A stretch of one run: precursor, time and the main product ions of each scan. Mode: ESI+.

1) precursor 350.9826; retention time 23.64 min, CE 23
strong (>30%): 90.9767 202.0658 282.9045
medium (5-30%): 66.9934 75.0773 107.1057 126.9938 220.9352

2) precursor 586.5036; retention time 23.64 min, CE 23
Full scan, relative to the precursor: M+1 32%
strong (>30%): 66.9819 131.1177 201.0327 202.0891 216.7699 251.1031 577.3530

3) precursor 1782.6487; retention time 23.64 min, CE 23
strong (>30%): 191.7688 202.0890 350.7230 380.0483 457.6623 538.7839 575.4644 602.2214 652.0918

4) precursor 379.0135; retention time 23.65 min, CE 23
strong (>30%): 102.8966 105.0085 166.1693 179.9059

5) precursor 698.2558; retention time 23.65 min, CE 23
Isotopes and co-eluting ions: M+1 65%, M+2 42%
strong (>30%): 213.9499 221.0858 239.0950 295.1025 369.1215 453.7695

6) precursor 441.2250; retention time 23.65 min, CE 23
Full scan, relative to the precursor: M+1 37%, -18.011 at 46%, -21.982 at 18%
strong (>30%): 441.2246
weak (<5%): 58.0544 133.1722 157.0129 157.9713 184.9056 319.6828

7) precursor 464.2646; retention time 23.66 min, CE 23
strong (>30%): 85.0621 90.9415 112.0704 229.7960 230.1180 346.7664

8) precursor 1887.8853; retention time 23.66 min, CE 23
strong (>30%): 289.2542 341.7884 378.6801 522.2347 578.0296 673.6113 804.9755 1126.2260 1344.3103 1415.5859 1751.1908

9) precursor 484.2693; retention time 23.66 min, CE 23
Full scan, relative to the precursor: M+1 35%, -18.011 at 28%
strong (>30%): 151.1565 196.9487 202.0657 265.3295 274.0160 279.3312 314.7376 382.6604 484.2755

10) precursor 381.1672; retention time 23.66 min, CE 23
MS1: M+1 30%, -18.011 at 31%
strong (>30%): 381.1671
medium (5-30%): 64.0008 64.0503 65.0602 70.9160 99.0514 152.1376 156.0643 227.8535 246.0073 286.6911 326.2361

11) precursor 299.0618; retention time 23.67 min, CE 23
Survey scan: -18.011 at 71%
strong (>30%): 65.0343 70.0591 225.1267 242.7250 299.0627

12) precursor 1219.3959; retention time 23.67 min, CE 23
strong (>30%): 168.0669 210.0105 240.0949 285.3345

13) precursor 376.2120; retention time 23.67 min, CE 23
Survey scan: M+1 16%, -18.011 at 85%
strong (>30%): 82.9657 103.8608 136.1640 337.7909 376.2090

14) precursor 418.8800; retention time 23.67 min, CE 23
strong (>30%): 52.4943 52.7264 62.0359 67.6183 69.3371 79.5076 81.1885 102.7497 129.4438 133.3324 282.9059 350.8928

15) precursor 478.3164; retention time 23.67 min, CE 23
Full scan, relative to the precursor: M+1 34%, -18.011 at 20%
strong (>30%): 64.9560 73.0936 114.0947 190.7889 237.2259

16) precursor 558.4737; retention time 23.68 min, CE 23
strong (>30%): 141.1706 168.1702 277.7932 282.2885 495.4135

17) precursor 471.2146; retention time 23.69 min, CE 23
strong (>30%): 471.2149
medium (5-30%): 90.9142 228.7582 354.0678

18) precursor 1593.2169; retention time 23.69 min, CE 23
strong (>30%): 153.1440 266.5345 273.4327 938.1255 951.2288 1032.4565 1397.4608

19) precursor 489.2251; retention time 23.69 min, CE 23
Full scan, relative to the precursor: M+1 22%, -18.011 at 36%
strong (>30%): 489.2257
medium (5-30%): 68.9125 73.0439 100.0375 118.9032 124.8639 269.9109 296.1980

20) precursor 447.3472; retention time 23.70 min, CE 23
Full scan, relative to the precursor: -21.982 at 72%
strong (>30%): 88.9365 202.0891 272.1549 291.9907 303.9574

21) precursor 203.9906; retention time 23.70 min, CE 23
strong (>30%): 203.9907
medium (5-30%): 64.2376 85.4204 86.8487 103.6869 107.7892

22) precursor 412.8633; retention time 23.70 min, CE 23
strong (>30%): 63.0495 159.0281 166.7915 195.8290 208.8316 282.9045 330.2082

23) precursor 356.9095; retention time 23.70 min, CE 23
strong (>30%): 66.8846 95.9533

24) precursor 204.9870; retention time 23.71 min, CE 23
strong (>30%): 204.9869
medium (5-30%): 135.0461 136.0250

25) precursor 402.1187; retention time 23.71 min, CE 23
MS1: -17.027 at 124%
strong (>30%): 110.9988 126.0615 274.0479 296.0716

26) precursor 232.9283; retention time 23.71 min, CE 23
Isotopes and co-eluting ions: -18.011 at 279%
strong (>30%): 63.6589 66.3120 75.1843 83.1676 98.7790 191.9779

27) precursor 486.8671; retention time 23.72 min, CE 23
strong (>30%): 62.0950 80.9590 87.0590 96.0984 114.8848 176.9968 420.4598 440.8733

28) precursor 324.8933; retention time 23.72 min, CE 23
strong (>30%): 52.9017 67.9316 72.1014 119.0715 209.0170

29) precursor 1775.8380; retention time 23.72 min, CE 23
strong (>30%): 161.4218 175.6767 202.0889 267.7870 479.9254 864.8507 874.5396 1200.8221 1369.8395 1511.1428

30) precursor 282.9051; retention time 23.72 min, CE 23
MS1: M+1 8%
strong (>30%): 50.9764 60.0132 220.0378

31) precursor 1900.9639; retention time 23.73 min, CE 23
strong (>30%): 251.7713 283.1109 317.0326 367.2550 421.8597 445.7480 645.1573 685.2726 988.1761 1076.2371 1141.8324 1250.8276 1455.7806 1585.8783 1637.5129

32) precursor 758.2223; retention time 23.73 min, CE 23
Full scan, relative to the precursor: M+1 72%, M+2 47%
strong (>30%): 299.0620 355.0693 359.0286 415.0361 429.0887 503.1069
medium (5-30%): 80.9479 122.9685 149.0452 167.0557 202.0889 221.0842 225.0432 239.0954 281.0510 295.1041 341.0185
weak (<5%): 83.0679 192.1937

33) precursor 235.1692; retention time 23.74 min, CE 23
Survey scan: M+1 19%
strong (>30%): 235.1691
weak (<5%): 179.1066

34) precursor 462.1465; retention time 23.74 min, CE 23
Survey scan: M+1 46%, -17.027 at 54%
strong (>30%): 69.0001 151.8734 202.0892 256.8976 352.7151 379.8345

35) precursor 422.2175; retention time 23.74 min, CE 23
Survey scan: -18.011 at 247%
strong (>30%): 122.1438 141.1481 202.0657 243.9320

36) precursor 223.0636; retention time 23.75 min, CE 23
strong (>30%): 223.0637
medium (5-30%): 51.9645 74.8995 195.9311 200.8975

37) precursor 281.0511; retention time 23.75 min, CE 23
strong (>30%): 50.4945 51.8021 53.0436 54.1274 54.3242 56.5913 73.3871 87.5254 87.9860 94.6390 110.4515 121.6938 202.0891

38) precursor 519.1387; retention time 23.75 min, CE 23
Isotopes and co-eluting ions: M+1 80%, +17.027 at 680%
strong (>30%): 64.9004 113.8891 145.0792 167.0554 307.9366

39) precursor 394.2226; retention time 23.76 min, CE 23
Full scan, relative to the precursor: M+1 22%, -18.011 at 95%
strong (>30%): 62.9708 88.9779 149.0483 150.9379 182.9346 201.0035

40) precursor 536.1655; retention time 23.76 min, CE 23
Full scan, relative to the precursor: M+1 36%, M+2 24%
strong (>30%): 281.0511 299.0619 415.0370
medium (5-30%): 56.9161 67.9968 103.9526 138.0218 200.1613 481.5180

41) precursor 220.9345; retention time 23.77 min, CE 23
strong (>30%): 90.9767
medium (5-30%): 161.1492 202.0656 219.1202

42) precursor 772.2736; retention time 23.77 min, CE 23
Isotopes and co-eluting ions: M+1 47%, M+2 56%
strong (>30%): 107.9669 202.0890 239.0958 337.7542 401.8857

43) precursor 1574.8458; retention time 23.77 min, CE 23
strong (>30%): 198.7212 255.7286 384.4972 414.8827 463.6902 668.2081 802.1822 849.6918 882.7747 1092.5209 1361.7231

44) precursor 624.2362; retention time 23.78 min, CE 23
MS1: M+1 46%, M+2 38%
strong (>30%): 66.0621 134.1302 138.0548 168.0683 295.1030 364.9225 419.4967 598.6887

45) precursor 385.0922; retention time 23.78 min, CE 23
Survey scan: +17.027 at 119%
strong (>30%): 385.0920
medium (5-30%): 67.0872 87.0112 89.0463 249.1449 380.9768

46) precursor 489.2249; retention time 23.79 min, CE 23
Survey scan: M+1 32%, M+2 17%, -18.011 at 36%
strong (>30%): 108.1320 125.9569 132.0773 133.0656 162.8431 246.8310 266.3054 346.8064 348.2484

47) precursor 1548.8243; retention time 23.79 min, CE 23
strong (>30%): 151.6577 151.6769 190.4449 207.2116 218.5151 236.6593 250.6745 360.9580 401.0784 427.6189 1242.3890 1303.5023

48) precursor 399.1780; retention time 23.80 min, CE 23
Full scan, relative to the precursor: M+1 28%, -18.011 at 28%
strong (>30%): 399.1775
weak (<5%): 56.9500 66.0221 203.8493 312.8222

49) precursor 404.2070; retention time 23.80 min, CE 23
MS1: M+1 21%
strong (>30%): 99.0541 206.8255 261.0089 351.7228 354.9416 368.1519

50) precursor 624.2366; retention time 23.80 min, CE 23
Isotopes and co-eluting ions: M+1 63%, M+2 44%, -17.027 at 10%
strong (>30%): 94.9544 192.2070 197.8984 335.1506 367.8148 404.0262 574.5076

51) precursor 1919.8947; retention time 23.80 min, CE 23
strong (>30%): 165.2448 202.0889 271.0683 379.3472 435.5805

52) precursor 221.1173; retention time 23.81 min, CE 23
strong (>30%): 90.9765 221.1172
medium (5-30%): 78.9746 85.0955 137.9480 209.2382 216.1441

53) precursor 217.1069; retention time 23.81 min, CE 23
strong (>30%): 217.1064
medium (5-30%): 132.8534 155.0701 172.8083 176.9246

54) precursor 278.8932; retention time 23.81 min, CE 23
strong (>30%): 73.0285 76.0088 84.8695 85.9598 98.9053 169.1653 179.8032 265.0930

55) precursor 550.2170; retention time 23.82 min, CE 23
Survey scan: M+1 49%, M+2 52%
strong (>30%): 64.0480 64.9962 79.0901 249.9661 268.1564 278.8111

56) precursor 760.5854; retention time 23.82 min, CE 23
strong (>30%): 281.0519 299.0612 300.0633 301.0590 355.0717 359.0285 361.0264 417.0358 429.0887 431.0853 505.1060
medium (5-30%): 167.0554 184.0731 202.0890 239.0947 356.0710 357.0693 415.0378 416.0352 430.0909 504.1094 506.1033

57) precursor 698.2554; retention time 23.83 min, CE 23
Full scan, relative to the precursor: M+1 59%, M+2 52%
strong (>30%): 73.9879 85.0608 185.8191 213.0433 232.2384 239.0941 262.2456 295.1028 369.1217 456.3406 657.4412

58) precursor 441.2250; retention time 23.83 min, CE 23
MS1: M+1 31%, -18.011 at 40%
strong (>30%): 441.2245
medium (5-30%): 282.1822
weak (<5%): 264.0913 354.1910

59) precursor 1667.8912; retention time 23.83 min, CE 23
strong (>30%): 172.2402 181.5970 183.6070 202.0889 392.6054 719.0669 1491.7491

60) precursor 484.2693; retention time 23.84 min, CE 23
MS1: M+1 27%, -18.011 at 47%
strong (>30%): 203.0850 484.2739
medium (5-30%): 52.9699 246.8430 329.8246 363.3456 458.0776

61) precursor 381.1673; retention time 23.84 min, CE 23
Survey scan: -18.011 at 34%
strong (>30%): 381.1671
medium (5-30%): 74.0674 127.1586 132.8242 165.9386

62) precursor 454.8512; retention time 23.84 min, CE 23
strong (>30%): 93.1172 110.9525 139.9578 202.0659 265.2072 440.4497

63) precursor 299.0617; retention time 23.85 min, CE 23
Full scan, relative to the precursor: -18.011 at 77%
strong (>30%): 120.0415 128.1638 141.1595 299.0615

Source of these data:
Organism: Homo sapiens
Acquired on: Thermo Orbitrap Exploris 240
Sample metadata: treatment: mock infection; strain: HFF-hTERT fibroblasts; material: cultured fibroblast cells; time: 48 hours post infection; sample source: Primary human fibroblast cells (HFF)
Title: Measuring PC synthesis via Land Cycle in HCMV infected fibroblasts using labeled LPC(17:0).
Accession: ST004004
